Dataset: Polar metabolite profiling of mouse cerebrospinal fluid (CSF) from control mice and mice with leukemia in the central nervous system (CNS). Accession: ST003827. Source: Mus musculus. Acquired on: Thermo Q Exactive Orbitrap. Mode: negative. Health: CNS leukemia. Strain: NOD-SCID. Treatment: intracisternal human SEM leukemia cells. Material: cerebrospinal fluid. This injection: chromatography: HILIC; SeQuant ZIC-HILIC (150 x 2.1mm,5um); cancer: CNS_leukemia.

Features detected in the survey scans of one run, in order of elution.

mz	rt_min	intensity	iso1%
365.000	6.03	6.7e5	-
243.990	6.03	6.4e5	-
273.006	6.08	1.2e6	-
279.991	6.08	7.9e5	-
812.923	6.10	3.6e6	-
395.182	6.10	2.1e6	-
586.993	6.10	9.2e5	-
588.040	6.10	7.0e5	-
229.977	6.10	5.8e5	-
271.046	6.10	5.2e5	-
89.027	6.13	2.9e6	-
153.992	6.13	2.1e6	-
139.023	6.13	6.7e5	-
98.994	6.13	5.4e5	-
230.008	6.13	5.4e5	-
237.062	6.13	4.8e5	-
260.987	6.16	5.1e6	-
426.938	6.16	4.7e6	-
233.982	6.16	2.0e6	-
395.016	6.16	1.7e6	-
395.941	6.16	1.7e6	-
306.967	6.16	1.6e6	-
813.925	6.16	1.3e6	-
154.996	6.16	1.3e6	-
168.984	6.16	9.6e5	-
258.091	6.16	7.1e5	-
271.035	6.16	6.7e5	-
138.002	6.16	6.2e5	-
257.871	6.16	6.0e5	-
278.999	6.16	5.7e5	-
323.062	6.16	5.4e5	-
395.169	6.18	1.9e6	-
197.977	6.18	9.4e5	-
115.004	6.18	8.1e5	-
364.999	6.18	6.7e5	-
160.062	6.18	5.2e5	-
395.061	6.18	4.7e5	-
316.041	6.20	2.0e6	-
246.023	6.21	1.9e6	-
626.954	6.21	8.0e5	-
395.031	6.21	7.2e5	-
247.046	6.21	6.9e5	-
303.053	6.24	8.8e5	-
277.019	6.24	4.8e5	-
178.992	6.26	4.8e6	-
426.938	6.26	4.6e6	-
260.987	6.26	3.8e6	-
98.743	6.26	3.7e6	-
148.994	6.26	3.5e6	-
394.756	6.26	2.8e6	-
395.995	6.26	2.1e6	-
345.002	6.26	1.7e6	-
89.002	6.26	1.0e6	-
353.975	6.26	1.0e6	-
395.023	6.26	9.6e5	-
257.871	6.26	9.0e5	-
261.974	6.26	5.6e5	-
417.951	6.26	5.2e5	-
133.014	6.26	4.2e5	-
585.013	6.26	4.0e5	-
245.015	6.29	3.6e6	-
154.058	6.29	2.6e6	-
99.009	6.29	1.8e6	-
321.064	6.29	1.3e6	-
566.979	6.29	1.1e6	-
154.996	6.29	1.1e6	-
336.065	6.29	1.0e6	-
201.088	6.29	9.8e5	-
203.083	6.29	6.4e5	-
263.058	6.29	4.5e5	-
255.233	6.29	4.5e5	-
166.015	6.29	4.2e5	-
492.983	6.31	6.2e5	-
217.020	6.32	1.7e6	-
148.044	6.32	9.3e5	-
160.062	6.32	7.3e5	-
148.033	6.32	5.8e5	-
556.983	6.32	4.3e5	-
269.032	6.32	4.2e5	-
243.051	6.32	4.0e5	-
100.040	6.34	2.6e6	-
761.970	6.34	6.9e5	-
122.025	6.34	6.2e5	-
307.004	6.34	5.8e5	-
297.883	6.34	5.7e5	-
83.014	6.34	5.5e5	-
154.051	6.37	4.7e5	-
230.067	6.37	4.0e5	-
593.980	6.37	4.0e5	-
246.042	6.37	4.0e5	-
89.027	6.40	4.6e6	-
289.038	6.40	2.2e6	-
141.019	6.40	2.1e6	-
89.002	6.40	1.2e6	-
221.012	6.40	1.2e6	-
261.049	6.40	4.6e5	-
152.985	6.40	4.4e5	-
245.039	6.42	2.6e6	-
286.920	6.42	1.4e6	-
726.996	6.42	8.8e5	-
